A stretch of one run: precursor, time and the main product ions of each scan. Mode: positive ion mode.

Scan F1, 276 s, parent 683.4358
(89.0556, 51),(133.0832, 100),(155.0975, 31),(165.0892, 18),(177.1112, 86),(199.1242, 43),(221.1382, 66),(243.1509, 31),(247.2060, 21),(265.1655, 28),(291.2323, 45),(680.3995, 24),(680.9250, 44),(681.4285, 27)

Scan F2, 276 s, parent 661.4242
(89.0559, 57),(133.0834, 100),(155.0969, 33),(165.0896, 24),(177.1107, 90),(199.1251, 43),(221.1382, 61),(243.1507, 37),(247.2055, 26),(265.1653, 24),(291.2313, 43),(658.3889, 29),(658.9077, 34),(659.4065, 25)

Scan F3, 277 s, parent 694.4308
(89.0557, 64),(133.0836, 100),(166.0891, 48),(177.1116, 63),(188.1029, 49),(210.1158, 43),(232.1292, 38),(247.2064, 30),(254.1427, 39),(291.2320, 54),(333.2160, 42),(451.2307, 35),(691.3960, 32),(694.4319, 43)

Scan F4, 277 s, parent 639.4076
(89.0558, 55),(133.0834, 100),(155.0973, 31),(165.0894, 23),(177.1109, 97),(199.1251, 45),(221.1384, 66),(243.1506, 40),(247.2051, 22),(265.1644, 27),(291.2312, 38),(636.3732, 33),(636.8995, 44),(637.4040, 35)

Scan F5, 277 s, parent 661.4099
(89.0555, 54),(133.0836, 100),(155.0969, 24),(165.0900, 22),(177.1111, 80),(199.1250, 27),(221.1384, 39),(243.1512, 22),(247.2066, 25),(265.1641, 17),(291.2328, 46),(658.3869, 50),(658.9073, 58),(659.4100, 37)

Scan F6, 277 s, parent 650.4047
(89.0557, 64),(133.0836, 100),(144.0742, 31),(166.0887, 52),(177.1122, 51),(188.1021, 47),(210.1169, 49),(232.1293, 37),(247.2049, 32),(254.1423, 44),(276.1558, 30),(291.2332, 58),(451.2302, 33),(650.4062, 45)

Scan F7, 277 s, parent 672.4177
(89.0557, 74),(133.0840, 100),(144.0749, 37),(166.0899, 55),(177.1109, 52),(188.1026, 54),(210.1159, 37),(232.1294, 35),(247.2055, 44),(254.1447, 41),(291.2316, 52),(311.2036, 35),(451.2294, 36),(672.4181, 49)

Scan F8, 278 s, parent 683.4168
(89.0555, 6),(133.0832, 10),(155.0971, 3),(177.1108, 7),(199.1254, 3),(221.1377, 4),(243.1497, 3),(247.2066, 2),(265.1663, 2),(291.2324, 4),(680.4006, 5),(680.9260, 7),(681.4257, 5),(683.4078, 100)

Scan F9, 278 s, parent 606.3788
(89.0558, 74),(133.0829, 100),(166.0894, 55),(177.1121, 52),(188.1024, 57),(210.1164, 54),(232.1288, 58),(247.2052, 38),(254.1438, 37),(291.2335, 57),(311.2001, 33),(333.2162, 31),(407.2066, 38),(451.2313, 41)

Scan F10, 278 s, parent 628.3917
(85.0966, 31),(89.0556, 67),(133.0834, 100),(144.0746, 41),(166.0898, 51),(177.1114, 61),(188.1028, 44),(210.1145, 46),(247.2064, 30),(254.1417, 32),(291.2321, 54),(407.2070, 33),(625.3552, 47),(628.3887, 37)

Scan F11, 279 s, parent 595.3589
(89.0558, 6),(133.0837, 10),(155.0977, 3),(165.0896, 2),(177.1111, 8),(199.1252, 3),(221.1389, 6),(243.1510, 3),(247.2063, 2),(291.2314, 3),(592.3465, 4),(592.8723, 5),(593.3770, 4),(595.3567, 100)

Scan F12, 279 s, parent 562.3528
(89.0555, 87),(133.0828, 100),(144.0753, 46),(165.0896, 33),(166.0896, 39),(177.1109, 43),(188.1019, 55),(210.1155, 43),(232.1288, 32),(247.2053, 38),(291.2319, 53),(311.2025, 29),(407.2050, 31),(451.2328, 48)

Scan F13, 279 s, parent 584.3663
(85.0968, 25),(89.0556, 71),(133.0840, 100),(165.0888, 27),(177.1114, 51),(188.1017, 38),(210.1162, 34),(221.1384, 26),(232.1313, 26),(247.2065, 32),(291.2354, 41),(407.2039, 24),(451.2337, 28),(581.3293, 53)

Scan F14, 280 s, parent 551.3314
(85.0965, 2),(89.0555, 8),(121.0612, 3),(133.0839, 10),(165.0886, 4),(177.1108, 8),(199.1230, 2),(221.1387, 4),(247.2023, 2),(291.2350, 3),(548.3240, 5),(548.8218, 3),(549.3531, 2),(551.3304, 100)

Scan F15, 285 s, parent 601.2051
(89.0542, 1),(133.0842, 2),(177.1105, 2),(221.1394, 1),(233.0790, 3),(381.0939, 7),(382.0975, 2),(479.1678, 2),(583.4395, 1),(584.4485, 1),(598.3956, 3),(599.3487, 1),(599.3830, 1),(601.2043, 100)

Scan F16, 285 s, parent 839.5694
(89.0566, 1),(133.0845, 1),(835.6218, 1),(836.4937, 1),(837.4971, 1),(837.5554, 1),(839.5699, 100)

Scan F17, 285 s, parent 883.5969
(221.1411, 1),(879.6434, 1),(880.6451, 1),(881.5707, 1),(883.5959, 100)

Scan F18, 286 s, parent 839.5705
(835.6187, 1),(836.4775, 1),(836.6176, 1),(837.5523, 1),(839.5692, 100)

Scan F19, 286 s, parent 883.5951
(879.6431, 1),(883.5953, 100)

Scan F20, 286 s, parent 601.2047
(133.0832, 2),(177.1125, 1),(233.0797, 4),(234.0821, 1),(261.1078, 1),(381.0951, 7),(382.1007, 2),(479.1687, 6),(480.1718, 2),(597.4125, 1),(598.3950, 1),(598.4564, 1),(599.4202, 1),(601.2041, 100)

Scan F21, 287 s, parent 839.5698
(835.6169, 2),(836.6173, 1),(837.5466, 1),(839.5696, 100)

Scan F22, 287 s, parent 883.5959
(879.6422, 1),(880.6422, 1),(883.5956, 100)

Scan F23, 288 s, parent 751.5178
(751.5174, 100)

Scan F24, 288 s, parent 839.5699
(835.6224, 1),(836.6259, 1),(839.5696, 100)

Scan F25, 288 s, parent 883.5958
(879.6398, 1),(883.5958, 100)

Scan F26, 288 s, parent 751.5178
(751.5173, 100)

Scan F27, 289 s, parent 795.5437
(791.5928, 1),(795.5431, 100)

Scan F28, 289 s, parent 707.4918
(707.4912, 100)

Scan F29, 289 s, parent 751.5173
(751.5173, 100)

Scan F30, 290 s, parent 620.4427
(540.0043, 2),(620.4420, 100)

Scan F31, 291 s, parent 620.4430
(540.0074, 2),(620.4430, 100)

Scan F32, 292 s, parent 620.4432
(540.0038, 2),(620.4431, 100)

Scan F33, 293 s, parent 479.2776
(136.9975, 30),(191.0084, 9),(193.0622, 20),(219.0046, 100),(220.0067, 9),(237.0155, 14),(275.0690, 26),(283.1777, 7),(293.0780, 29),(349.1403, 60),(405.2053, 26),(423.2155, 21),(465.3785, 15),(479.2770, 52)

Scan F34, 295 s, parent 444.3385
(259.0338, 2),(315.0956, 3),(333.1067, 2),(389.1702, 5),(444.3386, 100)

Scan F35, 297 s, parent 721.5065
(184.0802, 1),(445.2487, 1),(717.5497, 1),(718.4648, 1),(719.4373, 3),(719.4962, 2),(721.5070, 100)

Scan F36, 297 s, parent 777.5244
(89.0568, 3),(133.0841, 3),(299.2504, 3),(333.1055, 2),(355.2819, 100),(356.2859, 17),(389.1685, 4),(423.2509, 3),(445.2339, 99),(446.2345, 23),(447.2411, 3),(461.2258, 4),(774.5530, 3),(775.4808, 24)

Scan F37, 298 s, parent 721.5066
(184.0714, 1),(355.2762, 1),(718.4481, 1),(718.5667, 1),(719.4358, 1),(719.4863, 1),(721.5062, 100)

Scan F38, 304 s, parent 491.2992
(109.0975, 4),(249.1676, 2),(393.2586, 2),(424.3279, 4),(439.3651, 2),(442.3490, 2),(443.3599, 2),(470.3349, 21),(471.3368, 10),(488.3597, 17),(489.2541, 3),(489.3180, 10),(489.3660, 4),(491.2990, 100)

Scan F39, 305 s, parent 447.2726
(177.0153, 2),(199.1436, 2),(225.1251, 2),(315.1043, 2),(319.2260, 2),(413.3336, 3),(427.3503, 3),(429.3322, 3),(429.3733, 2),(444.3421, 10),(445.2379, 9),(445.2971, 22),(445.3652, 3),(447.2729, 100)

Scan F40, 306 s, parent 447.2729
(134.0861, 3),(197.0749, 3),(225.0742, 4),(247.1599, 3),(255.2307, 4),(315.0957, 4),(319.2278, 3),(427.3309, 5),(427.3676, 4),(444.3356, 30),(445.2326, 15),(445.2935, 21),(445.3354, 14),(447.2749, 100)

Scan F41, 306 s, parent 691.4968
(168.1047, 3),(184.0751, 6),(337.1040, 3),(397.2206, 4),(407.2770, 2),(451.2670, 12),(452.2689, 2),(485.2785, 2),(673.4199, 2),(687.4564, 2),(688.4615, 3),(688.5618, 3),(689.4664, 11),(691.4949, 100)

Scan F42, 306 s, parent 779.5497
(89.0558, 3),(188.1031, 3),(311.2988, 6),(452.2775, 3),(775.4431, 3),(775.5050, 6),(775.6620, 6),(775.8635, 6),(776.0579, 12),(776.4605, 5),(777.4788, 7),(777.5205, 5),(777.9675, 3),(779.5449, 100)

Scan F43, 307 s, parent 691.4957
(123.0795, 2),(184.0741, 4),(227.1315, 3),(261.1089, 1),(365.1403, 2),(383.2448, 2),(451.2657, 8),(451.3233, 3),(452.2863, 2),(507.3621, 2),(688.4608, 6),(689.4150, 5),(689.4797, 4),(691.4958, 100)

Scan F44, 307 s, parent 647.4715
(217.1020, 3),(283.2593, 4),(337.1044, 23),(338.1092, 2),(369.2639, 2),(438.3410, 2),(439.3145, 2),(451.2608, 2),(493.3456, 3),(644.4499, 7),(645.3325, 2),(645.3901, 4),(645.4439, 13),(647.4702, 100)

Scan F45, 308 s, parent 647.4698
(102.0643, 1),(147.1189, 1),(166.0924, 2),(283.2628, 1),(291.2232, 1),(337.1032, 17),(439.3608, 1),(505.3491, 1),(531.3607, 1),(644.3748, 2),(644.4429, 5),(645.4050, 4),(645.4592, 3),(647.4710, 100)

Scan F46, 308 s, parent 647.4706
(125.0905, 1),(165.0897, 1),(199.0968, 1),(227.1247, 1),(291.2068, 1),(337.1041, 11),(338.1116, 2),(355.2379, 1),(438.3406, 1),(477.3420, 1),(644.4036, 2),(645.4016, 4),(645.4481, 3),(647.4700, 100)

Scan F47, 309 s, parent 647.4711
(113.0578, 1),(133.0847, 1),(184.0747, 1),(195.1075, 1),(337.1033, 18),(338.1049, 2),(377.2004, 1),(439.3584, 3),(440.3727, 1),(457.3553, 1),(632.4415, 1),(644.4495, 4),(645.4205, 6),(647.4696, 100)

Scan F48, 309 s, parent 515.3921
(165.0825, 2),(187.1432, 1),(261.1073, 1),(267.2223, 1),(314.2817, 1),(339.2758, 1),(397.2708, 1),(441.3284, 1),(497.4077, 1),(512.3550, 1),(513.2811, 2),(513.3563, 15),(513.4254, 1),(515.3896, 100)

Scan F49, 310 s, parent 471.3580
(111.1140, 10),(185.1484, 11),(271.0800, 9),(279.1938, 13),(371.2065, 12),(383.2693, 13),(384.3315, 9),(393.3208, 9),(425.3358, 23),(433.3693, 16),(451.3709, 11),(453.3369, 100),(454.3402, 36),(469.3344, 33)

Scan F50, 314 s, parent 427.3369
(123.1198, 1),(135.1163, 1),(151.0974, 1),(243.2242, 1),(286.1793, 1),(297.2574, 1),(340.2689, 1),(347.3197, 1),(381.2668, 1),(381.3156, 4),(393.3480, 1),(411.3668, 4),(425.3246, 3),(427.3387, 100)

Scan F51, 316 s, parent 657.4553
(102.0678, 3),(133.0857, 2),(177.1181, 2),(221.1403, 3),(311.2857, 2),(337.1021, 4),(449.3090, 3),(653.4180, 2),(654.3517, 2),(654.4511, 3),(654.9265, 2),(655.3544, 2),(655.4356, 14),(657.4542, 100)

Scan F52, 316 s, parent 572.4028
(117.0880, 39),(186.1217, 15),(215.1457, 11),(261.1046, 11),(279.1570, 10),(313.1944, 10),(487.3286, 14),(569.3663, 61),(569.4008, 100),(569.4570, 11),(569.8571, 28),(570.2909, 10),(570.3636, 45),(570.4064, 37)

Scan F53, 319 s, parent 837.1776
(133.0821, 5),(177.1115, 4),(261.1291, 16),(311.2946, 10),(312.2971, 5),(601.3052, 5),(602.3273, 3),(833.5340, 4),(833.5631, 4),(833.8657, 4),(835.1909, 7),(835.3969, 3),(835.5254, 8),(837.1746, 100)

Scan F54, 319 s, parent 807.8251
(133.0834, 3),(166.0894, 3),(184.0740, 3),(188.1030, 3),(276.1559, 2),(311.2949, 15),(312.2979, 4),(803.5126, 10),(804.5185, 18),(804.6230, 3),(805.5205, 12),(805.8423, 10),(806.1777, 9),(807.8259, 100)

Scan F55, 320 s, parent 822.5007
(133.0842, 4),(221.1422, 3),(283.2621, 4),(311.2947, 17),(312.2996, 3),(369.2978, 6),(479.2629, 3),(818.5124, 3),(819.4932, 10),(819.9832, 3),(820.5146, 12),(820.5874, 4),(820.8453, 10),(822.5008, 100)

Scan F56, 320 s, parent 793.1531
(87.0405, 2),(133.0842, 3),(166.0876, 2),(177.1140, 2),(188.1026, 2),(199.1233, 1),(311.2951, 18),(312.2979, 2),(365.2637, 2),(789.5340, 2),(790.5306, 2),(791.1642, 12),(791.5013, 18),(793.1509, 100)

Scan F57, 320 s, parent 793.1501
(89.0552, 2),(133.0827, 2),(144.0756, 1),(265.1650, 2),(311.2959, 13),(312.3007, 2),(789.4868, 3),(789.5276, 3),(790.1906, 2),(790.5377, 2),(790.6619, 1),(791.1637, 10),(791.4982, 21),(793.1503, 100)

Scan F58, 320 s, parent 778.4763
(89.0552, 2),(133.0840, 2),(177.1091, 4),(188.1001, 3),(210.1176, 2),(283.2672, 2),(287.1444, 2),(311.2952, 20),(312.2931, 2),(774.5600, 2),(775.4855, 3),(776.4921, 11),(776.8268, 9),(778.4759, 100)

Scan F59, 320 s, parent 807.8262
(124.0790, 5),(177.1094, 10),(311.2951, 24),(312.2981, 4),(803.5068, 6),(804.5122, 71),(804.6187, 5),(805.0093, 41),(805.4602, 4),(805.5190, 44),(805.8367, 12),(806.0313, 9),(806.1812, 12),(807.8300, 100)

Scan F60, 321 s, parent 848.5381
(283.2663, 7),(421.2575, 4),(534.3639, 4),(792.8072, 6),(793.1555, 7),(844.5125, 4),(844.9982, 4),(845.5168, 10),(845.6430, 4),(846.0547, 11),(846.5228, 10),(846.5663, 11),(846.6167, 7),(848.5389, 100)

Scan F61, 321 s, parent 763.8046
(89.0534, 2),(133.0833, 2),(177.1117, 3),(188.1003, 2),(210.1141, 2),(311.2946, 19),(312.2973, 4),(759.4838, 2),(760.4880, 8),(761.4872, 4),(761.5346, 4),(761.8121, 11),(762.1483, 15),(763.7998, 100)

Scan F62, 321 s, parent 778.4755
(125.1278, 2),(133.0825, 6),(210.1144, 2),(221.1155, 3),(311.2962, 18),(312.2992, 9),(337.1050, 4),(763.4686, 4),(775.1404, 2),(775.4540, 3),(775.5057, 6),(776.4854, 15),(776.8235, 16),(778.4756, 100)

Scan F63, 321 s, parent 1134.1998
(131.0691, 1),(311.2949, 5),(617.3168, 1),(683.7082, 1),(762.3517, 1),(917.6197, 1),(1050.8245, 1),(1130.6643, 1),(1131.2223, 8),(1131.7250, 11),(1132.1471, 2),(1132.2255, 8),(1132.6674, 2),(1134.2007, 100)

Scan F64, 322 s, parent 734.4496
(89.0556, 2),(133.0848, 5),(144.0771, 1),(177.1112, 2),(188.1001, 3),(254.1418, 2),(311.2939, 15),(312.2996, 5),(574.4662, 1),(727.4617, 2),(731.5132, 3),(732.4655, 11),(732.7977, 12),(734.4481, 100)

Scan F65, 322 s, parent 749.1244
(89.0539, 4),(133.0827, 3),(177.1087, 3),(232.1284, 3),(265.1671, 2),(311.2933, 14),(312.3003, 3),(742.1389, 2),(745.4571, 2),(745.5074, 2),(745.8223, 2),(747.1396, 8),(747.4754, 11),(749.1243, 100)

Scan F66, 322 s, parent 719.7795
(133.0848, 4),(166.0906, 3),(177.1097, 3),(188.1008, 3),(311.2945, 17),(312.2978, 5),(365.2591, 3),(716.4506, 3),(716.5057, 3),(717.4539, 3),(717.5059, 3),(717.7824, 8),(718.1192, 10),(719.7735, 100)

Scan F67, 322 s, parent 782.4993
(177.1105, 2),(283.2660, 5),(311.2922, 2),(734.1174, 3),(734.7859, 2),(778.4731, 7),(778.8091, 8),(779.1415, 5),(779.4715, 5),(779.5418, 4),(780.0190, 5),(780.4207, 2),(780.5134, 10),(782.4992, 100)

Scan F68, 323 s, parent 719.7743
(89.0559, 2),(133.0841, 4),(177.1110, 3),(311.2949, 14),(312.2984, 4),(343.2464, 2),(712.4565, 2),(716.4629, 8),(716.9670, 6),(717.4636, 6),(717.7868, 11),(717.9723, 2),(718.1205, 15),(719.7726, 100)

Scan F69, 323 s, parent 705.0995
(89.0546, 2),(133.0823, 2),(166.0885, 2),(175.0968, 1),(177.1127, 3),(188.0999, 2),(232.1273, 2),(311.2950, 22),(312.2978, 3),(365.1343, 2),(701.4976, 2),(703.1109, 7),(703.4446, 10),(705.0978, 100)

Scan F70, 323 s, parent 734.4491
(133.0817, 4),(166.0848, 2),(177.1116, 3),(188.1026, 3),(210.1152, 4),(311.2954, 16),(312.2945, 5),(365.1346, 3),(705.1080, 3),(731.4743, 4),(731.5181, 3),(732.4617, 10),(732.7972, 13),(734.4481, 100)

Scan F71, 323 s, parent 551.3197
(129.0141, 2),(167.1411, 1),(298.3507, 1),(311.2951, 2),(449.2516, 3),(450.2544, 2),(477.2438, 3),(478.2473, 2),(495.2910, 1),(548.3604, 1),(549.3013, 11),(549.3713, 3),(549.4789, 1),(551.3201, 100)

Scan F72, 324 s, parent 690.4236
(89.0555, 2),(133.0842, 4),(166.0872, 2),(177.1110, 2),(188.1046, 2),(210.1162, 1),(254.1435, 2),(311.2939, 15),(312.3006, 4),(343.2453, 2),(687.4721, 2),(688.4376, 11),(688.7703, 13),(690.4227, 100)

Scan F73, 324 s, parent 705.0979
(89.0542, 4),(144.0796, 2),(166.0900, 3),(177.1084, 2),(210.1135, 2),(311.2959, 15),(312.2990, 4),(365.1380, 3),(690.4276, 2),(701.4633, 2),(702.4911, 3),(703.1116, 11),(703.4459, 12),(705.0988, 100)

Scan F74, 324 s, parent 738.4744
(89.0544, 2),(254.1397, 2),(365.1280, 2),(705.4462, 2),(734.4470, 7),(734.7864, 11),(735.1125, 9),(735.4607, 10),(735.5239, 27),(735.7794, 2),(735.9899, 6),(736.3975, 2),(736.5247, 14),(738.4741, 100)

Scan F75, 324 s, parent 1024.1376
(133.0860, 1),(177.1102, 1),(311.2964, 7),(312.2989, 2),(1001.6152, 1),(1019.5773, 1),(1019.7305, 1),(1020.5858, 1),(1020.7170, 1),(1021.1586, 6),(1021.6634, 7),(1022.1522, 6),(1022.6189, 1),(1024.1370, 100)

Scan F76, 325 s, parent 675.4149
(89.0550, 2),(133.0842, 7),(166.0886, 3),(177.1122, 3),(221.1381, 4),(311.2958, 16),(312.2971, 4),(337.1033, 4),(365.1359, 3),(672.4337, 52),(672.9370, 31),(673.4403, 17),(673.7617, 6),(675.4137, 100)

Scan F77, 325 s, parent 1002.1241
(89.0561, 1),(133.0861, 3),(166.0908, 1),(177.1083, 1),(221.1376, 1),(311.2950, 5),(312.2974, 2),(443.3769, 1),(969.1139, 1),(997.7281, 1),(999.1448, 11),(999.6440, 9),(1000.1421, 7),(1002.1226, 100)

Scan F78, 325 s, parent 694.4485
(133.0845, 4),(177.1138, 3),(311.2955, 2),(690.4248, 3),(690.7542, 15),(691.0899, 10),(691.4327, 5),(691.4962, 35),(691.5707, 2),(691.9734, 7),(692.3657, 3),(692.4965, 14),(692.8584, 2),(694.4466, 100)

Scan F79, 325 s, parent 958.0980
(133.0820, 1),(175.0976, 1),(177.1120, 1),(188.1035, 1),(232.1290, 1),(311.2939, 10),(312.2998, 3),(955.1173, 8),(955.6184, 11),(956.1200, 5),(958.0967, 100)

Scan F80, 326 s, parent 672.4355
(89.0559, 3),(133.0833, 6),(177.1106, 2),(221.1391, 2),(254.1415, 1),(299.2989, 1),(311.2953, 2),(661.4316, 1),(669.5025, 2),(669.9579, 7),(670.3625, 2),(670.4623, 7),(670.8663, 2),(672.4335, 100)

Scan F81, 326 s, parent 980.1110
(311.2957, 14),(312.2946, 3),(892.0726, 4),(892.5715, 4),(913.5739, 7),(975.5742, 4),(975.6743, 4),(976.5811, 5),(976.6559, 3),(976.9124, 4),(977.1324, 15),(977.6310, 15),(978.1276, 8),(980.1101, 100)

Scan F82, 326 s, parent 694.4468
(115.0669, 2),(184.0736, 2),(200.1159, 2),(337.1060, 2),(353.7599, 2),(399.2430, 2),(549.3295, 2),(670.7009, 2),(691.3646, 3),(691.4957, 100),(692.3719, 4),(692.4438, 4),(692.5040, 44),(694.4468, 33)

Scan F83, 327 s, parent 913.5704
(177.1110, 1),(311.2946, 7),(312.2983, 1),(880.5591, 1),(902.5834, 1),(903.0750, 1),(903.5813, 1),(909.6543, 1),(910.6446, 1),(911.0895, 10),(911.5901, 13),(913.5688, 100)

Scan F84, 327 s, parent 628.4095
(89.0549, 5),(117.0926, 1),(133.0836, 4),(166.0893, 2),(177.1097, 1),(311.2929, 3),(545.4018, 3),(617.9247, 1),(625.0325, 1),(625.4119, 2),(625.9386, 3),(626.3258, 2),(626.4318, 3),(628.4084, 100)

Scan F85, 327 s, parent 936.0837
(177.1066, 2),(311.2990, 9),(312.2982, 2),(411.3594, 2),(445.3639, 2),(931.5353, 3),(931.6697, 3),(932.5500, 3),(932.5915, 3),(932.6659, 3),(933.1015, 5),(933.5956, 7),(934.1041, 6),(936.0840, 100)

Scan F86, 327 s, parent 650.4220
(133.0836, 2),(166.0893, 2),(177.1085, 2),(221.1417, 2),(309.2714, 2),(337.1068, 30),(338.1155, 4),(647.0693, 4),(647.3439, 12),(647.4706, 100),(647.9437, 5),(648.3370, 5),(648.4748, 50),(650.4222, 64)

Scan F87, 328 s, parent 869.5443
(89.0554, 1),(133.0838, 2),(177.1119, 2),(221.1390, 1),(276.1603, 1),(311.2948, 8),(312.2967, 3),(551.3092, 1),(859.0546, 1),(865.6138, 2),(866.6293, 1),(867.0618, 12),(867.5665, 11),(869.5445, 100)

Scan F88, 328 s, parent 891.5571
(89.0553, 1),(133.0816, 2),(232.1283, 1),(267.2718, 1),(311.2952, 8),(312.3007, 1),(887.5339, 2),(887.5937, 1),(887.6427, 3),(888.5162, 3),(888.6403, 1),(889.0776, 7),(889.5818, 8),(891.5566, 100)

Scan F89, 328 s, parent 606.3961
(89.0548, 3),(133.0851, 2),(177.1122, 3),(188.1046, 2),(311.2977, 1),(365.1343, 1),(595.4014, 2),(596.4155, 1),(603.0399, 1),(603.3125, 3),(603.4443, 92),(603.9123, 5),(604.4468, 37),(606.3954, 100)

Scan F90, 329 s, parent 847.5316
(133.0838, 1),(188.1061, 1),(311.2948, 8),(312.3004, 2),(503.3164, 1),(843.4872, 2),(843.6053, 3),(844.4815, 2),(844.5555, 1),(844.6180, 2),(845.0519, 12),(845.2290, 1),(845.5556, 10),(847.5298, 100)

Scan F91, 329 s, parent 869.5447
(210.1186, 2),(311.2970, 15),(475.3052, 2),(551.3201, 6),(826.0294, 3),(836.5370, 2),(837.0243, 2),(865.5577, 2),(865.6097, 5),(866.6215, 3),(867.0644, 12),(867.4734, 2),(867.5702, 14),(869.5417, 100)

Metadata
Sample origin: Homo sapiens
MS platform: maXis
Study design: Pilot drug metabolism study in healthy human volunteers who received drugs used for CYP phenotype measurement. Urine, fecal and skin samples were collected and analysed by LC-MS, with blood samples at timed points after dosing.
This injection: clinical group: healthy; material: skin
Project: DrugMetabolism
Keywords: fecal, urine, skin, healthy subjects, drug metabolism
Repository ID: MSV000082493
